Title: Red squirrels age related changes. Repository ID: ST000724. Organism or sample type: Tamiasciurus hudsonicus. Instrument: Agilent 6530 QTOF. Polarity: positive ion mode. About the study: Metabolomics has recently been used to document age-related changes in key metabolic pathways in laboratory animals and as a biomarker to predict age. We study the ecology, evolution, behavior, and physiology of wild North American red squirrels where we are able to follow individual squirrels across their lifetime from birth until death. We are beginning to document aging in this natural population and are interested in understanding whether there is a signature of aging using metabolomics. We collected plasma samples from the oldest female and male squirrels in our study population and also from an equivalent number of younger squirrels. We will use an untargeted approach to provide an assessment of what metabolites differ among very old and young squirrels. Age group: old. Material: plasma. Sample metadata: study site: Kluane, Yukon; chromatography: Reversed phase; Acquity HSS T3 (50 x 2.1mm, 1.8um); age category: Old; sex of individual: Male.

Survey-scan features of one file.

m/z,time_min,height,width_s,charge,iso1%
125.986,0.50,7.3e4,3,-,-
84.960,0.50,2.3e4,3,-,-
110.009,0.51,8.2e5,3,1,16
151.035,0.51,3.4e5,3,1,18
223.989,0.52,5.2e4,3,-,-
147.113,0.53,4.3e4,2,1,8
133.097,0.53,2.9e4,2,1,7
272.945,0.54,2.8e4,3,1,16
226.953,0.55,3.8e5,3,1,3
90.977,0.55,1.6e5,3,1,1
158.965,0.55,1.1e5,3,1,3
430.916,0.55,7.8e4,2,1,7
362.928,0.55,6.6e4,3,1,7
498.904,0.55,4.1e4,2,-,-
566.891,0.55,3.9e4,2,-,-
702.865,0.55,3.7e4,2,-,-
770.853,0.55,3.3e4,2,-,-
634.879,0.55,3.0e4,2,-,-
838.841,0.55,3.0e4,2,-,-
294.940,0.55,2.2e4,3,-,-
242.926,0.56,2.6e4,3,-,-
216.923,0.58,8.1e4,2,-,-
218.920,0.58,2.9e4,2,-,-
80.948,0.59,6.3e4,4,-,-
206.894,0.59,2.5e4,3,-,-
280.092,0.60,7.6e4,2,1,10
151.122,0.64,2.5e5,2,1,7
257.125,0.64,1.5e5,2,-,-
76.057,0.64,6.8e4,2,1,3
147.055,0.64,6.1e4,4,-,-
130.029,0.64,2.2e4,2,-,-
61.023,0.65,4.4e5,3,1,2
193.132,0.65,1.1e5,2,1,10
136.026,0.65,4.4e4,2,-,-
121.051,0.65,4.4e4,3,1,5
132.055,0.66,2.9e5,2,1,6
178.982,0.66,7.2e4,3,1,5
154.037,0.66,5.8e4,3,-,-
318.046,0.66,2.1e4,2,-,-
138.031,0.67,6.0e4,3,-,-
219.148,0.67,2.2e4,3,-,-
70.047,0.68,1.1e5,3,1,5
230.074,0.69,9.2e4,3,-,-
365.086,0.69,7.0e4,3,1,14
215.030,0.69,6.8e4,2,-,-
144.081,0.69,6.5e4,3,1,9
120.081,0.69,5.7e4,3,-,-
217.047,0.69,5.1e4,3,-,-
197.068,0.69,3.4e4,3,-,-
117.053,0.69,3.1e4,3,-,-
170.094,0.69,3.0e4,3,-,-
291.207,0.69,6.0e4,2,-,-
289.191,0.69,5.2e4,3,1,17
137.021,0.72,3.8e4,3,-,-
236.990,0.74,1.2e5,4,1,7
162.104,0.74,5.0e4,3,-,-
132.072,0.74,4.5e4,4,-,-
451.001,0.74,4.4e4,3,1,15
429.018,0.74,4.3e4,3,1,16
216.012,0.74,3.7e4,3,-,-
230.088,0.74,2.8e4,3,-,-
665.012,0.74,2.5e4,3,-,-
472.982,0.74,2.2e4,4,1,14
175.104,0.74,2.1e4,4,-,-
147.070,0.75,3.0e4,4,-,-
135.002,0.82,5.1e4,7,1,4
160.131,0.82,2.8e4,4,1,11
147.075,0.82,2.3e4,19,-,-
286.120,0.84,2.5e4,6,1,15
148.096,0.85,3.8e4,10,1,9
130.048,0.86,1.5e5,3,1,6
140.067,0.88,3.4e4,8,1,8
118.086,0.89,9.2e5,5,1,6
72.081,0.89,7.0e5,5,1,4
144.101,0.89,2.3e4,9,1,11
217.068,0.90,6.8e4,7,1,8
204.122,0.93,5.7e4,4,1,12
130.086,0.95,6.4e5,5,1,7
84.081,0.95,5.3e4,5,1,6
152.062,0.96,4.5e4,3,-,-
159.026,0.98,5.7e4,13,1,7
204.063,0.99,4.7e4,8,-,-
160.097,0.99,2.8e4,5,1,9
172.040,0.99,2.2e4,14,-,-
150.058,0.99,8.7e5,5,1,6
133.032,0.99,1.4e5,5,1,7
104.053,0.99,7.9e4,6,1,6
318.119,1.02,2.9e4,11,-,-
291.228,1.03,8.5e4,6,1,18
146.118,1.04,1.0e6,7,1,8
236.999,1.04,2.4e4,6,-,-
125.021,1.04,3.8e4,4,1,7
215.017,1.05,2.9e5,5,1,7
129.018,1.05,2.5e4,4,-,-
137.046,1.10,2.7e5,9,-,-
159.028,1.10,4.9e4,5,1,9
404.176,1.11,8.7e4,5,1,23
123.055,1.11,4.8e4,6,1,8
172.041,1.16,2.1e4,7,1,11
130.052,1.23,6.3e4,6,1,7
